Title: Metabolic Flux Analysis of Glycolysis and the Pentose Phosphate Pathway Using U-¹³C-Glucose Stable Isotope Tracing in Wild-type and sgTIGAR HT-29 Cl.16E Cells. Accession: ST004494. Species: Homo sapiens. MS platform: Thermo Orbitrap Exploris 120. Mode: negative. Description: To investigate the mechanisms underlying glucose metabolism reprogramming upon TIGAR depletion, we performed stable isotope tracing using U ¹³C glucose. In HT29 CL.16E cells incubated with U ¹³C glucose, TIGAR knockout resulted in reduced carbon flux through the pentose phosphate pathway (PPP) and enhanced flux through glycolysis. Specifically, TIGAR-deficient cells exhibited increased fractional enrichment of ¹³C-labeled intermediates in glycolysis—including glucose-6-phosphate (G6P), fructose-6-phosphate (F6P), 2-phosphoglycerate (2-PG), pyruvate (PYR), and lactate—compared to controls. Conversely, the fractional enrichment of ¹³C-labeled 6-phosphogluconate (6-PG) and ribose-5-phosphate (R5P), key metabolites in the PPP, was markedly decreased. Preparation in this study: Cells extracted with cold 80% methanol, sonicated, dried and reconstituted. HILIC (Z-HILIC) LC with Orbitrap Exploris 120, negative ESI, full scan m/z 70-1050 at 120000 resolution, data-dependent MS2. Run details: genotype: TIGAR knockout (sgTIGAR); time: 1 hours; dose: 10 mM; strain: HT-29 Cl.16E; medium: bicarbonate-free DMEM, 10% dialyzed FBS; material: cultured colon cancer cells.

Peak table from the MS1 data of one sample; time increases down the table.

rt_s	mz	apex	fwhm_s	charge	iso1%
229	622.8314	7.5e5	7	-	-
229	428.8749	7.4e5	7	-	-
229	71.8755	6.6e5	3	-	-
229	846.8263	6.3e5	6	1	25
229	722.8060	5.0e5	7	1	19
229	337.9744	4.6e5	10	-	-
229	139.9756	2.4e5	6	-	-
229	1022.8095	2.1e5	4	-	-
229	93.6484	1.9e5	2	-	-
230	882.7649	1.3e6	7	-	-
230	524.8545	8.9e5	6	-	-
230	134.9434	7.8e5	7	-	-
230	632.8996	6.9e5	9	-	-
230	590.8320	5.1e5	8	-	-
230	687.8144	4.0e5	4	-	-
230	924.8327	3.8e5	8	-	-
230	984.7385	3.2e5	6	-	-
230	886.7617	3.1e5	7	1	25
230	453.8965	2.4e5	6	-	-
230	410.9097	2.0e5	5	-	-
230	688.8089	8.9e5	8	1	17
230	1038.7833	6.5e5	6	1	41
230	845.8310	5.3e5	6	-	-
230	604.8653	4.5e5	8	-	-
230	203.0822	2.3e5	7	-	-
230	980.7417	9.2e5	7	-	-
230	786.7861	8.9e5	8	1	24
230	408.9113	8.0e5	8	-	-
230	982.7403	6.3e5	7	-	-
230	490.8570	3.1e5	9	-	-
230	356.9475	1.7e5	7	-	-
230	728.8790	1.4e6	8	-	-
230	588.8340	1.1e6	8	-	-
230	544.9038	3.9e5	2	-	-
230	355.9193	2.1e5	7	-	-
230	78.9590	1.8e5	2	-	-
230	239.9973	1.8e5	9	-	-
231	532.9249	1.8e6	9	-	-
231	506.8882	7.4e5	8	1	17
231	446.9268	3.4e5	2	-	-
231	883.7678	3.1e5	6	-	-
231	926.8315	2.5e5	7	-	-
231	641.0907	1.9e5	2	-	-
231	838.8344	1.8e5	2	-	-
231	257.9694	1.7e5	6	-	-
231	310.9344	7.8e5	8	-	-
231	250.9728	5.3e5	2	-	-
231	642.8810	2.8e5	2	-	-
231	740.8579	1.9e5	3	-	-
231	435.9513	3.6e5	10	-	-
231	392.8800	2.3e5	8	-	-
232	866.7911	3.2e5	9	1	26
232	964.7679	2.2e5	7	1	22
232	392.9373	1.9e5	13	-	-
232	240.9921	1.9e5	10	-	-
233	201.0255	1.5e6	18	-	-
233	112.0517	3.5e5	12	-	-
233	88.0404	3.3e5	13	-	-
233	712.9050	2.4e5	4	-	-
233	211.0823	2.3e5	5	-	-
233	85.0295	2.2e5	1	-	-
233	868.7894	2.1e5	7	-	-
233	614.9279	4.5e5	4	1	14
233	672.8352	2.0e5	8	-	-
233	114.0561	6.2e5	2	-	-
233	768.8141	4.1e5	9	-	-
233	516.9510	3.8e5	4	1	14
233	770.8123	1.9e5	7	1	19
234	418.9740	6.1e5	4	1	13
234	320.9970	8.4e5	4	1	10
234	114.0561	5.9e5	18	-	-
234	223.0200	4.8e5	5	1	7
234	118.0412	2.0e5	4	-	-
234	159.9654	5.6e5	4	-	-
234	85.0295	4.1e5	2	-	-
234	572.8601	2.7e5	9	1	17
234	161.0455	6.5e5	3	1	7
234	113.0244	6.1e5	3	1	7
234	670.8372	4.7e5	7	-	-
234	259.0226	2.6e5	2	-	-
234	311.0984	2.6e5	3	1	18
234	305.0231	2.0e5	9	-	-
234	409.0754	1.8e5	2	-	-
235	399.1507	8.9e5	2	1	20
235	235.9737	2.7e5	6	-	-
235	71.0139	2.4e5	3	-	-
235	202.0263	2.1e5	16	-	-
235	221.0307	1.1e6	3	1	6
235	92.0345	7.0e5	13	-	-
235	119.0170	4.8e5	4	1	8
235	112.9856	2.8e5	5	-	-
235	203.0231	2.3e5	18	-	-
235	181.0718	1.9e5	4	-	-
235	253.1445	1.9e5	5	-	-
235	201.1245	1.8e5	3	-	-
235	298.1297	1.8e5	6	-	-
236	132.0303	2.4e5	4	-	-
236	83.0251	2.1e5	11	-	-
236	272.0541	1.9e5	2	-	-
236	242.0435	6.2e5	4	1	8
237	173.0567	4.6e5	2	-	-
237	752.8401	2.0e5	8	-	-
238	654.8632	2.2e5	8	-	-
238	173.0568	6.5e5	2	1	8
239	217.0030	6.2e5	33	-	-
240	116.9725	4.0e5	9	-	-
240	154.9474	3.1e5	7	-	-
240	162.9399	3.1e5	5	-	-
240	143.9914	3.4e5	6	-	-
241	172.9579	2.2e5	6	-	-
241	212.0540	1.6e6	1	-	-
241	149.0455	3.7e5	1	-	-
241	116.9286	3.7e5	5	-	-
241	105.0193	3.0e5	5	-	-
241	135.0301	1.4e6	2	-	-
241	75.0088	5.5e5	1	-	-
242	190.0065	2.0e5	1	-	-
242	105.0193	4.0e5	2	-	-
242	87.0451	2.3e5	2	-	-
242	71.0139	2.6e5	3	-	-
242	131.0350	1.8e5	3	-	-
243	149.0456	1.4e6	3	-	-
243	231.0025	1.1e6	4	1	7
243	139.0433	8.1e5	1	-	-
243	228.0280	6.9e5	4	1	9
243	203.9835	3.1e5	4	-	-
243	271.0912	2.5e5	4	1	14
243	463.0714	1.9e5	2	-	-
243	131.0481	1.8e5	3	-	-
243	112.0404	2.5e5	2	-	-
243	84.0455	2.2e5	2	-	-
243	272.0626	2.0e5	3	-	-
243	188.0096	8.2e5	4	1	7
243	304.0441	2.0e5	3	-	-
243	288.0701	9.9e5	2	1	13
243	392.0341	1.9e5	4	-	-
244	89.0244	1.5e6	3	-	-
244	156.9909	6.5e5	3	-	-
244	167.0210	3.0e5	1	-	-
244	182.0571	2.1e5	4	-	-
244	173.0931	2.1e5	4	-	-
244	131.0544	1.0e6	2	-	-
244	143.9914	2.5e5	2	-	-
245	146.9660	6.5e5	8	-	-
245	126.0032	3.2e5	1	-	-
246	220.0075	1.4e6	3	1	6
246	221.9844	1.7e5	2	-	-
246	277.0476	5.6e5	2	-	-
246	300.0395	3.1e5	3	1	13
246	293.0491	2.7e5	2	-	-
246	293.0216	2.4e5	2	-	-
246	283.1024	2.3e5	2	-	-
246	79.9573	7.0e5	1	-	-
246	224.9589	3.6e5	2	-	-
246	181.9660	2.8e5	2	-	-
246	298.0004	2.6e5	2	-	-
246	215.0398	2.3e5	1	-	-
246	347.0750	2.1e5	2	-	-
246	282.0265	1.4e6	2	-	-
246	116.0717	3.8e5	4	-	-
247	79.9573	1.8e6	1	-	-
247	193.0821	2.9e5	1	-	-
247	77.0154	2.3e5	2	-	-
247	743.9415	2.1e5	2	-	-
247	272.0033	1.9e5	2	-	-
247	580.9711	5.6e5	3	-	-
247	596.9450	5.4e5	2	-	-
247	92.0345	5.2e5	5	-	-
247	449.9486	2.0e5	2	-	-
247	602.9996	1.9e5	2	-	-
247	89.0244	1.7e6	4	-	-
247	433.9745	5.7e5	3	-	-
247	217.9524	4.9e5	3	-	-
247	179.0561	3.6e5	12	-	-
247	574.9633	2.8e5	2	-	-
248	279.0529	1.1e6	2	1	9
248	537.0073	5.8e5	2	-	-
248	293.0328	5.5e5	4	-	-
248	411.9925	3.7e5	2	-	-
248	630.1206	3.7e5	2	-	-
248	749.0804	3.1e5	2	-	-
248	205.9221	2.7e5	2	-	-
248	755.1354	2.6e5	2	-	-
248	624.0660	2.5e5	2	-	-
248	771.0626	2.5e5	2	-	-
248	809.0187	2.2e5	2	-	-
248	652.1030	2.0e5	2	-	-
248	787.0365	1.8e5	2	-	-
248	139.0433	1.7e6	5	-	-
248	499.0514	9.3e5	2	1	8
248	126.0116	9.0e5	2	-	-
248	374.0366	5.1e5	2	-	-
248	505.1062	4.0e5	2	-	-
248	278.0565	3.4e5	2	-	-
248	191.0197	2.4e5	1	-	-
248	646.0476	2.2e5	2	-	-
248	874.0949	2.1e5	1	-	-
248	135.8948	2.0e5	2	-	-
248	880.1495	1.8e5	1	-	-
248	117.0194	9.0e5	4	-	-
248	521.0332	7.5e5	2	-	-
248	112.0517	6.6e5	4	-	-
248	558.9892	6.1e5	2	-	-
248	136.8917	6.0e5	2	-	-
248	396.0186	5.6e5	2	-	-
248	125.0045	5.6e5	3	-	-
248	133.0143	4.4e5	2	-	-
248	383.1002	3.8e5	2	-	-
248	253.1446	2.4e5	3	-	-
248	115.0038	2.2e5	2	-	-
248	380.0914	2.0e5	2	-	-
248	793.0441	2.0e5	2	-	-
249	418.0006	1.1e6	3	-	-
249	116.9286	5.7e5	4	-	-
249	543.0153	4.9e5	2	-	-
249	440.0292	2.3e5	3	-	-
249	160.9355	1.9e5	2	-	-
249	527.0882	1.8e5	2	-	-
249	81.9532	1.7e5	3	-	-
249	119.9761	1.7e5	2	-	-
249	125.0068	1.1e6	3	-	-
249	564.9971	7.5e5	1	-	-
249	424.0554	7.0e5	1	-	-
249	85.0044	5.9e5	3	-	-
249	571.0520	5.7e5	1	-	-
249	374.0940	4.4e5	1	-	-
249	430.1101	4.0e5	1	-	-
249	587.0259	2.6e5	3	-	-
249	577.1071	2.6e5	1	-	-
249	106.9809	2.2e5	2	-	-
249	711.9937	2.2e5	1	-	-
249	419.9963	2.0e5	1	-	-
249	82.9541	1.7e5	2	-	-
249	212.0652	1.4e6	1	-	-
249	442.1331	8.9e5	1	-	-
249	173.0534	6.7e5	1	-	-
249	220.0075	6.4e5	1	-	-
249	347.0750	6.3e5	1	-	-
249	276.0702	5.6e5	1	-	-
249	239.0772	4.6e5	1	-	-
249	170.0432	4.1e5	1	-	-
249	210.9808	3.9e5	1	-	-
249	146.9660	3.7e5	1	-	-
249	72.0092	2.1e5	1	-	-
249	298.1297	1.8e5	4	-	-
249	203.0286	1.8e6	1	-	-
249	235.0371	1.4e6	1	-	-
249	215.0399	1.3e6	1	-	-
249	201.0255	1.2e6	5	-	-
249	241.0920	8.9e5	1	-	-
249	161.0456	4.1e5	1	-	-
249	113.0245	3.8e5	2	-	-
249	101.0245	2.4e5	1	-	-
249	188.0209	1.8e5	2	-	-
250	112.0517	8.5e5	1	-	-
250	213.0686	5.0e5	1	-	-
250	294.0684	1.6e6	1	-	-
250	829.0782	1.5e6	2	-	-
250	862.0354	1.1e6	1	-	-
250	485.0032	8.6e5	4	-	-
250	143.9915	7.6e5	2	-	-
250	364.9787	1.6e6	7	-	-
250	305.0107	1.6e6	1	-	-
250	282.9757	1.3e6	3	-	-
250	854.9999	1.2e6	3	-	-
250	390.0004	6.2e5	2	-	-
251	692.9909	1.7e6	3	-	-
251	198.9755	1.6e6	3	-	-
251	365.0634	1.5e6	4	-	-
251	127.0013	1.4e6	4	-	-
251	1003.5522	1.0e6	2	-	-
251	937.0031	9.0e5	4	-	-
251	118.9695	1.5e6	5	-	-
251	528.9846	1.5e6	3	-	-
251	390.0336	1.1e6	6	-	-
251	1020.0837	1.1e6	4	-	-
251	446.9819	9.9e5	3	-	-
251	552.0216	9.5e5	10	-	-
251	209.0044	7.6e5	2	-	-
251	973.6627	6.4e5	3	-	-
251	117.2581	6.1e5	2	-	-
251	1043.5520	1.4e6	7	2	190
251	88.6722	9.0e5	9	-	-
251	76.8973	5.6e5	2	-	-
251	388.0213	9.9e5	1	-	-
252	537.0167	1.4e6	10	-	-
252	455.0136	1.3e6	7	-	-
252	932.5282	1.0e6	3	-	-
252	701.0225	1.4e6	5	-	-
252	124.0016	1.2e6	7	-	-
252	606.9829	1.1e6	8	-	-
252	200.0509	8.5e5	3	-	-
252	106.7838	1.7e6	9	-	-
252	96.7570	8.2e5	6	-	-
253	986.0116	1.7e6	14	-	-
253	137.7590	8.1e5	10	-	-
253	269.7716	5.9e5	4	-	-
253	772.9970	1.9e6	4	-	-
253	554.0402	1.8e6	7	-	-
253	634.0212	1.0e6	4	-	-
253	142.0183	8.3e5	4	-	-
253	1014.5307	1.7e6	2	-	-
253	291.0074	1.6e6	4	-	-
253	783.0257	8.2e5	2	-	-
253	288.0080	5.9e5	2	-	-
254	76.2561	8.8e5	6	-	-
254	973.5293	1.5e6	4	-	-
254	891.0252	1.4e6	3	-	-
254	551.0545	1.8e6	10	-	-
255	633.0621	1.6e6	5	-	-
255	373.0105	1.6e6	7	-	-
255	850.0239	8.3e5	4	-	-
255	263.0125	7.6e5	4	-	-
255	387.0095	1.8e6	3	-	-
255	800.0494	1.7e6	9	-	-
255	895.0182	1.1e6	12	-	-
255	716.0629	9.5e5	7	-	-
255	798.0688	6.8e5	4	-	-
255	97.7837	6.5e5	6	-	-
256	305.0344	1.8e6	2	-	-
256	223.0127	9.6e5	4	-	-
256	469.0071	1.4e6	5	-	-
256	974.0312	1.1e6	5	-	-
256	891.5264	1.1e6	4	-	-
256	447.0348	1.1e6	9	-	-
256	446.9816	7.7e5	6	-	-
256	117.2580	6.4e5	3	-	-
257	158.2599	5.2e5	11	-	-
257	76.2560	6.6e5	3	-	-
257	1026.0101	9.9e5	8	-	-
257	403.0000	7.9e5	4	-	-
257	117.2580	4.5e5	6	-	-
257	904.0085	1.5e6	8	1	39
258	634.0210	5.7e5	4	-	-
258	387.0430	1.8e6	7	-	-
258	682.0334	1.5e6	3	-	-
258	354.0216	1.4e6	2	-	-
258	124.0017	8.9e5	1	-	-
258	606.9912	6.9e5	6	-	-
258	272.0186	5.4e5	2	-	-
258	938.0811	4.7e5	2	-	-
258	436.0247	1.8e6	2	-	-
258	932.5282	1.6e6	5	-	-
258	846.0397	9.3e5	2	-	-
259	190.0155	1.7e6	2	-	-
259	600.0311	1.5e6	3	-	-
259	764.0368	1.7e6	3	-	-
259	305.0348	1.6e6	4	-	-
259	850.0236	8.3e5	4	-	-
259	783.0258	6.8e5	2	-	-
259	882.0520	7.9e5	3	-	-
259	427.0187	1.2e6	8	-	-
259	79.5607	1.2e6	3	-	-
260	1026.5113	7.1e5	4	-	-
260	198.9755	6.6e5	7	-	-
260	985.5101	5.6e5	2	-	-
260	977.0209	5.1e5	3	-	-
260	718.0130	3.4e5	9	-	-
260	100.3346	2.7e5	5	-	-
261	492.9903	1.7e6	14	-	-
261	469.0512	9.0e5	2	-	-
261	591.0246	8.3e5	10	-	-
261	241.0929	5.2e5	5	-	-
261	1015.0319	6.2e5	3	-	-
261	741.0047	4.1e5	4	-	-
261	692.9916	3.3e5	2	-	-
261	891.5266	6.4e5	2	-	-
261	209.0044	4.8e5	2	-	-
262	822.0061	1.5e6	11	-	-
262	944.0069	1.3e6	3	-	-
262	575.9966	6.5e5	3	-	-
262	821.5045	4.4e5	5	-	-
262	387.0095	7.7e5	4	-	-
262	263.0125	5.1e5	9	-	-
262	862.5057	4.2e5	5	-	-
262	116.0717	3.6e5	3	-	-
262	483.1329	3.0e5	2	-	-
262	141.0207	1.8e6	5	-	-
262	509.0216	1.7e6	12	-	-
262	410.9872	1.6e6	17	-	-
262	141.0132	1.5e6	2	-	-
262	141.0136	1.5e6	4	-	-
262	813.0152	1.1e6	11	-	-
262	469.0073	5.6e5	4	-	-
262	650.0128	5.2e5	7	-	-
262	82.0036	2.6e5	4	-	-
262	73.0000	1.9e5	5	-	-
263	423.1120	8.2e5	2	-	-
263	345.0154	1.2e6	15	-	-
263	955.9880	5.0e5	5	2	88
263	854.9988	2.9e5	2	-	-
263	181.0288	4.8e5	2	-	-
263	860.9950	3.1e5	5	-	-
263	879.0727	2.4e5	1	-	-
263	836.9763	4.6e5	8	-	-
263	874.4860	3.5e5	6	-	-
263	915.4874	3.4e5	3	-	-
263	1038.4928	3.1e5	2	-	-
264	485.0032	1.2e6	13	-	-
264	814.0193	4.0e5	1	-	-
